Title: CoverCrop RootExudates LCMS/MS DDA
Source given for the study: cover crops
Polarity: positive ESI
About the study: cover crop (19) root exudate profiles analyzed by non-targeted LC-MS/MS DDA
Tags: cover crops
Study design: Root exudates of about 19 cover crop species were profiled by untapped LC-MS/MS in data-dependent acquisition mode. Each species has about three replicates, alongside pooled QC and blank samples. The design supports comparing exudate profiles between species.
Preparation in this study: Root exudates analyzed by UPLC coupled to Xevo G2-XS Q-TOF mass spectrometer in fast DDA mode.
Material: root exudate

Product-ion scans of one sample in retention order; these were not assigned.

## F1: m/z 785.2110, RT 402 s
# mz	Relative intensity
785.2174	999
703.1409	334
621.0620	91
704.1386	50
538.9781	30
622.0636	18
704.1726	16
368.9286	15

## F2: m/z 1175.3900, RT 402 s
# mz	Relative intensity
407.1128	999
985.2897	645
796.2126	534
985.7825	489
797.2060	463
796.7127	392
791.2291	330
984.7953	300
986.2840	264
1169.3444	258
401.0999	249
1170.3461	228
972.8399	217

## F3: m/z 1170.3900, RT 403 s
# mz	Relative intensity
791.2327	999
791.7368	620
792.2339	363
981.2879	325
980.7859	311
981.7872	147
407.1114	147
980.2913	109
792.7330	94
982.2956	52

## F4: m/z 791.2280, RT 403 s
# mz	Relative intensity
407.1113	999
791.2341	409
408.1174	126

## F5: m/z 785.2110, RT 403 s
# mz	Relative intensity
785.2166	999
703.1407	266
621.0594	113
704.1431	76
538.9927	35
438.8948	18
423.0943	16
622.0702	13
777.9278	11
577.0718	10
771.9094	10
620.0812	9
385.1278	9
714.3207	8

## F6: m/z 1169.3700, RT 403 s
# mz	Relative intensity
791.2327	999
980.2867	456
980.7899	384
791.7352	319
981.2805	153
981.3206	83
407.1098	75
981.7952	68
385.1359	64
792.2271	51
807.2188	49
792.2562	44
790.2395	34
407.1285	32

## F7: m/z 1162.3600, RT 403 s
# mz	Relative intensity
718.1082	999
972.7917	544
973.2905	284
719.1260	248
1081.2537	228
783.7510	207
791.7472	181
636.0229	170
792.2175	168
792.7273	162
785.2216	152
771.2457	146
972.3129	140
983.2923	124
637.0243	116
792.2514	116
800.2396	116
783.2560	114
783.7283	104
769.2211	96
972.2785	94
785.2481	88
689.1789	86
719.0885	86
998.1573	86
774.3864	82
801.2361	82
688.1710	78
471.8654	72
973.3221	70
1005.1393	70
755.1481	68
951.1926	68
770.2735	66
801.2172	64
916.0830	62

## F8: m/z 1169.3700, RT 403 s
# mz	Relative intensity
791.2322	999
980.2859	417
980.7906	366
981.2905	305
791.7382	188
792.2392	99
981.7934	68
407.1254	54
807.2091	54
407.1079	51
703.1362	33

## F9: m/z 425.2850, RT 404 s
# mz	Relative intensity
220.9713	999
202.9631	811
220.9814	413
114.0919	168
117.0900	79
175.1408	72
213.1628	56
220.1832	56
268.0076	53
309.2267	53
303.0485	48
100.1157	47
250.0480	43
411.2974	42
122.9503	40
213.2085	39
303.0653	39
285.2342	39
362.2779	37
213.1981	37
322.2708	35
226.1990	34
59.0535	32
367.0960	32
304.7549	31
285.7604	31

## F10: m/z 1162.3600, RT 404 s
# mz	Relative intensity
719.1190	999
718.1058	938
785.2362	547
791.2319	506
769.2638	500
801.2139	500
380.1866	459
407.1109	417
718.1370	410
783.2394	376
791.7638	370
692.7152	356
982.9456	356
785.2117	335
1012.2801	294
1080.2335	294
972.3073	270
553.1260	267
973.2978	260
972.1497	253
1059.0822	253
975.8306	246
972.2820	233
319.2208	226
364.1715	226
696.1115	226
771.2651	226
973.5935	219
472.8759	212
982.7574	212
1073.6030	212
1123.1093	212
1127.4155	212
396.7577	205
554.9417	205
784.2299	198

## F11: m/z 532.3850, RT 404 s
# mz	Relative intensity
268.2282	999
515.3028	729
319.2570	711
427.7614	621
166.1270	549
303.2408	540
381.7917	513
404.3366	486
114.0779	468
198.1503	468
505.2783	459
182.1543	450
410.8088	450
504.7704	441
265.2267	432
326.2864	432
335.3471	432
215.1284	414
456.3964	414
143.0732	396
377.2936	396
228.1562	387
369.1902	387
418.3508	387
184.1652	378
98.0962	369
410.3343	369
298.0273	360
480.1014	360
213.2016	351
226.2014	351
240.9315	351
210.1534	342
341.2354	342
417.3423	342
251.1405	333

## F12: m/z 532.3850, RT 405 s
# mz	Relative intensity
532.3896	999
325.2633	949
460.3723	943
432.3622	936
114.0958	736
268.2068	622
216.1423	482
296.2794	468
251.1436	448
431.8356	448
278.8288	428
325.7562	414
114.0875	408
341.2467	388
524.7944	381
210.1458	374
352.7910	374
115.0383	368
198.1465	368
383.2119	368
431.1565	368
467.9195	334
352.1785	328
442.1781	328
469.1774	328
510.2773	328
319.2584	321
366.2975	321
417.8405	321
475.2813	321
144.0237	314
237.1150	307
291.8557	301
269.2158	294
419.2205	294
484.2428	294

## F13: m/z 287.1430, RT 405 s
# mz	Relative intensity
205.0959	999
245.1226	547
188.0455	338
208.1112	323
181.0993	231
272.1045	226
270.2301	222
185.1344	182
126.0738	160
196.1375	133
242.1284	133
197.1223	129
245.1568	129
226.0852	124
228.0936	124
223.1472	120
142.0869	115
216.1760	111
238.1503	111
103.0538	107
142.1553	107
241.0486	107
269.1260	107
123.0974	102
156.9537	102
185.1029	102
241.2068	102
208.1206	98
174.9580	98
252.1000	98
108.0765	93
206.0457	93
206.0789	93
206.0907	93
216.1420	93
259.1484	93

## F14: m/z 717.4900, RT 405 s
# mz	Relative intensity
717.5000	999
560.6437	30
695.1342	25
580.1693	25
664.8824	20
526.7864	16
715.5708	16
620.2980	15
136.9570	15
367.0648	14
388.0746	13
445.8275	13
239.0386	12
287.1725	12
687.5139	12
707.7681	12
709.2337	12
494.5863	11
624.0368	11
513.0051	10
516.2390	10
673.1046	10
597.2317	9
624.9044	9
165.0874	9
177.0994	9
368.2376	9
672.9935	9

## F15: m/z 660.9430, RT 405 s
# mz	Relative intensity
467.2367	999
640.2329	463
628.8952	364
644.4283	324
528.2599	304
541.8220	291
387.2702	285
470.3397	271
442.4041	251
546.3997	245
431.2221	238
501.8557	232
462.8543	218
147.0933	212
195.0923	212
574.0922	205
411.2762	198
456.2496	198
508.1187	198
631.3210	198
489.0818	192
566.8461	192
112.1083	185
549.2538	185
607.6730	185
637.4337	185
655.1546	185
437.1230	179
472.2707	179
317.1142	172
594.3293	172
597.9398	172
655.8588	172

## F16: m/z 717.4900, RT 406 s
# mz	Relative intensity
717.4998	999
248.1363	25
582.8392	24
454.2106	23
708.8920	22
133.0857	21
453.0298	18
630.4543	18
97.0748	18
365.2675	18
398.9693	17
559.2159	17
317.0823	13
619.7414	13
385.1730	13
633.5465	13
711.8120	12
713.3481	12
607.3605	12
609.8603	12
589.8995	11
613.6688	11
684.7806	11
628.3859	11
331.2353	10
543.2645	10
619.1241	10
667.1980	10
287.1745	10
533.2070	10
559.2746	10

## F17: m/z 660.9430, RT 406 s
# mz	Relative intensity
643.2986	999
419.1932	854
547.2709	565
480.1360	552
319.0964	460
565.3769	447
615.4731	447
622.8162	434
644.4013	434
648.5769	434
625.2068	421
322.1382	408
585.6259	408
630.9561	408
453.7721	394
479.2410	394
653.3368	394
315.1013	381
484.0362	381
653.3164	381
487.2681	368
562.1622	368
611.3277	368
547.9018	355
603.4642	355
319.1192	342
444.2509	342
593.4517	342
617.3269	342

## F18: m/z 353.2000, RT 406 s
# mz	Relative intensity
253.1351	999
209.1598	427
271.1516	408
253.1451	327
254.1442	327
313.1057	314
272.1585	251
335.2210	193
209.1221	179
295.1932	173
132.0955	167
235.1378	161
100.1133	159
271.1603	158
195.1946	147
195.0956	141
140.9940	138
265.1941	130
163.0727	124
235.1784	124
211.0959	121
271.1346	120
272.0824	115
159.0390	101
293.1650	101
120.0904	99
233.1165	95
277.1748	95
132.0823	89
142.0797	86
197.0999	86
265.0817	86
335.1992	86
89.0383	84
161.0160	81
210.8786	81

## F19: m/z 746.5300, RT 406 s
# mz	Relative intensity
746.5376	999
412.3301	23
693.8676	21
737.1706	18
726.1043	15
732.7855	15
729.3911	15
645.6648	15
408.2559	13
559.2252	13
720.3499	11
702.3578	10
439.1189	10
642.8375	10
462.2072	9
596.6118	9
442.7536	9
532.0576	9
603.1069	9
648.6744	9
674.5063	9
691.4258	9
426.8161	8
184.1372	8
724.5118	8
556.2863	8
681.6832	8
686.4047	8
729.1245	8

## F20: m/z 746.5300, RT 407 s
# mz	Relative intensity
259.1743	999
584.3201	947
495.5923	824
388.1604	772
621.7624	719
709.0624	719
610.1822	701
338.1308	666
571.2227	648
646.2100	631
535.3361	598
490.1422	596
509.2175	596
610.6617	596
718.3027	596
724.8328	544
307.1277	526
662.9641	526
616.1540	508
654.4687	491
619.4203	473
521.2179	438
729.7258	438
304.2649	421
406.1348	421
415.1898	421
447.6898	421
605.1909	421
674.6725	421
687.3052	421
627.2751	403
664.6929	403
701.3934	403
705.3215	403
706.3636	403
729.4547	403

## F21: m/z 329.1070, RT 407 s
# mz	Relative intensity
289.1867	999
288.1823	396
289.2034	245
247.1094	204
283.1832	157
312.2734	134
159.1109	131
207.0651	123
269.1122	123
247.1217	118
268.0838	107
310.0667	107
202.0920	102
221.1230	102
243.2139	97
119.0889	94
135.9784	92
93.0669	89
113.0636	81
151.0492	81
283.0179	79
246.1305	76
294.3315	76
142.1197	73
220.1088	73
199.0607	71
283.1709	71
315.0962	71
219.1087	66
312.1803	66
163.1472	63
201.1557	63
203.7890	63
222.1657	63
234.0962	63
257.2098	63

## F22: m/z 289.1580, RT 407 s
# mz	Relative intensity
171.0814	999
183.1176	286
143.0837	121
169.1074	112
172.0921	109
229.1217	108
143.0939	99
172.0807	91
105.0334	81
211.1151	79
155.0849	76
201.1428	69
146.1055	68
141.0707	64
137.1401	63
196.1021	62
128.0636	53
187.1206	48
196.1816	44
239.1064	44
274.1609	42
158.1104	40
169.0966	40
161.1018	39
167.0930	36
186.8952	36
243.1806	35
207.1488	34
193.1078	31
227.0731	30
239.1400	30

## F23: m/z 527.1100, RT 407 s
# mz	Relative intensity
265.1072	999
480.0145	340
362.0582	249
208.0774	239
482.5567	192
341.2601	188
517.8329	188
149.0273	165
425.3279	161
147.0395	155
518.2864	155
128.0552	148
384.1080	148
416.1660	141
207.0661	140
385.1996	138
334.2795	135
149.0214	128
189.0526	118
469.3752	118
263.1338	114
408.1668	111
492.1147	108
509.2518	108
513.3605	108
361.1630	104
485.2391	104
264.0550	101
369.0270	101
127.0700	98
196.1608	94
353.1617	94
395.1576	94
359.1911	91

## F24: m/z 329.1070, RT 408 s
# mz	Relative intensity
91.0569	999
269.1171	887
131.0640	416
251.1142	416
247.1238	388
133.0993	374
287.1425	339
289.1913	312
247.1043	298
248.1559	298
243.8239	284
324.0035	229
100.1129	218
299.1158	208
145.1143	194
199.0830	194
301.1907	194
183.1226	187
269.1677	187
294.0821	187
248.0379	180
107.0921	173
243.2086	166
288.2293	159
312.2619	159
145.0903	152
210.1289	152
229.1973	152
311.0524	152
165.0246	145
230.0718	145
117.0713	139
145.0762	139
203.0067	139
240.1800	139
278.1546	139

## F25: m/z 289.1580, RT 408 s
# mz	Relative intensity
171.0813	999
143.0873	257
183.1170	159
171.0935	138
172.0810	88
229.1344	80
127.0635	78
173.0620	77
230.1242	70
141.0716	62
172.0912	60
127.0526	51
212.1128	49
226.9910	45
105.0348	43
167.0883	43
116.0604	41
169.0991	40
190.1286	39
193.1040	39
190.1507	39
100.0542	37
119.0944	34
234.0702	34
147.0921	31
189.0908	30

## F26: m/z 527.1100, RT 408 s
# mz	Relative intensity
265.1075	999
149.0245	328
448.9620	298
392.1262	235
207.0650	204
387.1260	190
412.0457	174
474.1339	160
327.1583	152
367.1983	138
407.2736	124
200.0040	116
221.0253	116
334.3493	113
363.2388	110
390.9298	110
355.2302	97
371.1636	97
450.6943	94
518.1620	94
387.2242	91
460.1370	91
487.0493	91
263.0524	88
369.0089	88
397.2625	86
429.8211	86
509.2226	86
221.1192	83

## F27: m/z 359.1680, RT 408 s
# mz	Relative intensity
195.0402	999
277.1184	885
278.1228	87
262.1096	80
196.0504	41
341.1853	37

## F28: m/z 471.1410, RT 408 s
# mz	Relative intensity
149.0239	999
207.0669	515
265.1065	347
265.1219	83
373.9521	54
210.1395	42
266.1137	38
189.0483	36
355.0536	36
353.2926	34
414.6708	34
161.0666	31

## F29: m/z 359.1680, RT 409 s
# mz	Relative intensity
195.0408	999
277.1181	701
262.1071	73
278.1173	38
196.0432	34

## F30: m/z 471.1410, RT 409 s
# mz	Relative intensity
149.0239	999
207.0637	551
265.1079	368
207.0727	258
239.7783	63
266.1133	62
152.1142	59
189.0584	47
189.0504	45
150.0310	44
208.0732	43
114.0923	36
436.2247	32
348.9633	32
208.0647	31
121.0260	31
388.1418	31
150.0232	30

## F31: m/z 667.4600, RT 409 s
# mz	Relative intensity
653.3073	999
605.2286	911
639.4542	859
422.2188	841
593.2635	701
163.1129	631
381.1731	631
468.7806	614
503.7521	596
281.1125	578
527.1508	578
312.2553	543
561.2168	543
587.6561	543
624.3891	543
313.1413	508
470.1575	508
498.8462	508
523.0604	508
281.1472	491
545.7371	491
609.5652	491
391.1413	473
632.2262	473
574.6663	468
194.0417	456
343.2831	438
344.1721	438
654.7767	438
605.2814	421
623.1826	421

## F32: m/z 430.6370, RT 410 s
# mz	Relative intensity
114.0938	999
349.1411	662
149.0237	467
170.1536	379
413.2687	290
358.2775	228
369.8117	182
100.1119	179
291.1007	162
207.0691	153
210.1509	151
209.1630	148
263.1325	137
201.1986	131
325.3185	131
228.1144	128
343.3192	128
184.1708	125
138.1298	122
326.2879	122
77.0358	114
225.0738	114
329.2116	114
413.1555	111
214.0785	108
309.1019	108
413.1954	108
207.0599	106
283.2357	105
150.0304	102
315.1548	102
69.0718	97
414.3409	96
247.7247	94
206.0588	91
237.1703	91

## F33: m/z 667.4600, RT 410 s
# mz	Relative intensity
651.3802	999
454.6546	901
404.1166	861
263.1649	842
640.1954	842
406.2644	822
437.1333	803
450.6601	803
658.8697	764
471.1173	724
226.1149	705
367.2130	705
563.3716	705
592.0729	686
300.1789	666
627.5330	666
309.0658	568
517.3454	568
164.0356	548
419.3225	548
128.0768	529
243.1470	529
645.2054	529
475.7264	509
658.9766	509
660.3622	509
616.2416	489
624.3747	489
397.3074	470
434.0418	470
450.4037	470

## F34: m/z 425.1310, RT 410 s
# mz	Relative intensity
232.1140	999
114.0877	827
326.2881	654
254.1271	597
407.2417	585
323.1739	551
384.1971	540
408.1397	540
280.2270	494
326.2088	482
325.1181	471
343.1943	459
408.1885	459
213.2006	414
186.0232	402
83.0886	390
114.0981	379
175.0388	379
340.2671	379
343.1236	367
227.1879	356
210.1586	345
381.2255	345
184.1751	333
224.1145	333
170.1180	322
323.2315	322
115.0896	310
149.1292	310
247.1501	310
138.0772	299
344.1653	299

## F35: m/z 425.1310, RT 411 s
# mz	Relative intensity
184.1787	999
112.1260	467
372.1956	403
135.0780	379
305.1030	346
210.1693	298
251.1401	298
309.2567	298
344.0508	298
330.7270	282
116.1031	266
152.0668	266
213.1942	266
408.3244	266
114.1039	250
196.1805	250
263.1660	242
291.0996	242
379.2939	242
407.1749	242
271.1189	234
385.2312	234
130.9649	226
149.0251	226
151.0140	226
153.0913	226
100.1157	217
217.1377	217
337.2445	217
148.1193	209
367.1200	209
407.2888	209
159.0400	201
203.0796	201
362.2664	201

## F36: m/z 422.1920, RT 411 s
# mz	Relative intensity
381.1743	999
146.0660	478
89.0600	471
312.1635	428
345.0268	414
242.0921	392
363.2189	335
399.2155	321
405.2179	300
112.1115	285
321.2142	271
168.1357	257
196.1019	250
404.2994	250
132.0871	235
318.0955	235
78.0414	228
195.1477	228
308.2166	228
335.1255	221
363.1176	214
363.1720	214
295.0680	200
364.0892	200
382.1804	200
408.1885	200
275.2017	193
185.0703	185
200.0939	185
387.2189	185
115.0957	178
245.1966	178
296.1980	178
379.2160	178
217.0986	171
363.1436	171

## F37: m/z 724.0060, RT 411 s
# mz	Relative intensity
456.3262	999
626.1822	640
637.1110	589
645.3616	589
578.1798	576
616.8828	576
660.2734	576
710.4000	563
637.1635	525
486.4901	500
420.1613	487
470.9946	474
490.7046	436
315.1242	423
366.7729	423
475.2854	423
565.6383	423
689.3121	423
680.0128	384
453.2481	372
606.3675	372
623.1519	372
626.0283	372
587.7374	346
589.0961	346
688.3845	333
275.1088	320
397.0814	320
710.8217	320

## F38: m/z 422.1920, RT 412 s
# mz	Relative intensity
405.2765	999
168.0082	992
133.0685	872
422.1954	823
322.0553	786
381.1872	772
100.1122	684
173.0729	667
114.0919	650
359.1788	581
256.2031	564
341.2138	547
309.1807	530
131.0644	513
299.0837	496
363.2299	496
95.0105	479
168.0290	479
225.1736	479
287.1689	479
193.0719	462
223.1157	462
161.1043	428
162.1389	428
275.1134	428
382.1861	428
289.0907	410
322.1930	410
341.0180	410
407.0287	410
305.1729	393
177.1079	376
227.1028	376
301.2439	376

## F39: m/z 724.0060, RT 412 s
# mz	Relative intensity
724.0131	999
125.0685	55
599.9252	52
340.2753	30
620.4232	28
543.4787	27
715.0156	26
658.2769	23
461.2369	22
521.0840	21
562.0423	20
699.9849	19
684.0624	19
172.9384	18
642.0507	18
658.9456	18
294.1371	17
492.8562	17
493.2685	17
574.3839	17
706.4066	17
210.1570	16
511.2159	16
441.0240	16
688.4008	16
706.5464	16
518.1717	15
568.1788	15
686.0362	15
483.4348	14
679.2482	14
159.0390	14
453.1271	14
633.8726	14
683.3584	14
698.2572	14

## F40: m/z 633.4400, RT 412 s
# mz	Relative intensity
112.1110	999
589.2618	934
461.1203	912
451.0828	847
442.6537	825
612.3639	781
99.0863	760
625.4620	760
286.1333	717
578.4584	717
442.2209	695
472.4597	695
615.8323	695
265.1150	651
287.8122	651
322.0746	651
533.3693	651
593.1852	651
625.7350	651
131.0840	630
507.2930	630
199.0777	608
355.2006	586
612.8433	586
143.1201	564
433.2427	564
503.3616	564
421.9169	543
597.4247	543
